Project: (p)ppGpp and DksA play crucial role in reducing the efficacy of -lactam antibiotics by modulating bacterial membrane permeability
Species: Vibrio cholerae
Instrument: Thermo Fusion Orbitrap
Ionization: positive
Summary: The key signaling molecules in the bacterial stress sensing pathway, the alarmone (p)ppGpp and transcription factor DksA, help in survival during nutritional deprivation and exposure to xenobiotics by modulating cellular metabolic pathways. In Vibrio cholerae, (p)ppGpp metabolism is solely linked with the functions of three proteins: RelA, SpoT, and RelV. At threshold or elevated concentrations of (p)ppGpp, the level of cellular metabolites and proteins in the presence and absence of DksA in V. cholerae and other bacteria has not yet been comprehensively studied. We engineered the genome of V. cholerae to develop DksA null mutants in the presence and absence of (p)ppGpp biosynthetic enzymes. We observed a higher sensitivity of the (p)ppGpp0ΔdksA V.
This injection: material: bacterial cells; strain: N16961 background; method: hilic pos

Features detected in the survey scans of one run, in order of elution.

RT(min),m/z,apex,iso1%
4.45,541.9412,7.9e3,-
4.45,502.2436,7.8e3,-
4.45,632.4212,7.6e3,-
4.45,616.4471,7.3e3,-
4.45,708.3509,7.0e3,-
4.45,622.4391,6.5e3,-
4.45,676.4030,6.5e3,-
4.45,450.6107,6.2e3,-
4.45,587.5048,6.2e3,-
4.45,449.8191,5.9e3,-
4.48,246.1271,1.9e4,-
4.48,373.8893,1.4e4,-
4.48,170.8544,1.1e4,-
4.48,243.9962,9.7e3,-
4.48,543.8043,8.5e3,-
4.48,215.8446,7.7e3,-
4.48,523.7518,7.2e3,-
4.48,543.9385,6.5e3,-
4.51,473.2647,8.9e4,32
4.51,453.1674,8.7e4,19
4.51,460.2694,1.7e4,-
4.51,416.2149,1.5e4,-
4.51,167.0830,1.2e4,-
4.51,317.9281,1.1e4,-
4.51,555.7835,1.0e4,-
4.51,205.0900,9.5e3,-
4.51,243.1339,8.7e3,-
4.51,123.0917,8.4e3,-
4.51,508.8699,6.9e3,-
4.51,217.1071,6.4e3,-
4.54,481.8508,2.6e4,-
4.54,224.0778,1.8e4,-
4.54,118.0652,1.7e4,-
4.54,345.7385,1.1e4,-
4.54,166.1126,6.4e3,-
4.57,241.9980,6.4e4,-
4.57,483.8481,2.6e4,-
4.57,226.0241,2.3e4,-
4.57,467.8741,2.0e4,-
4.57,131.0492,1.3e4,-
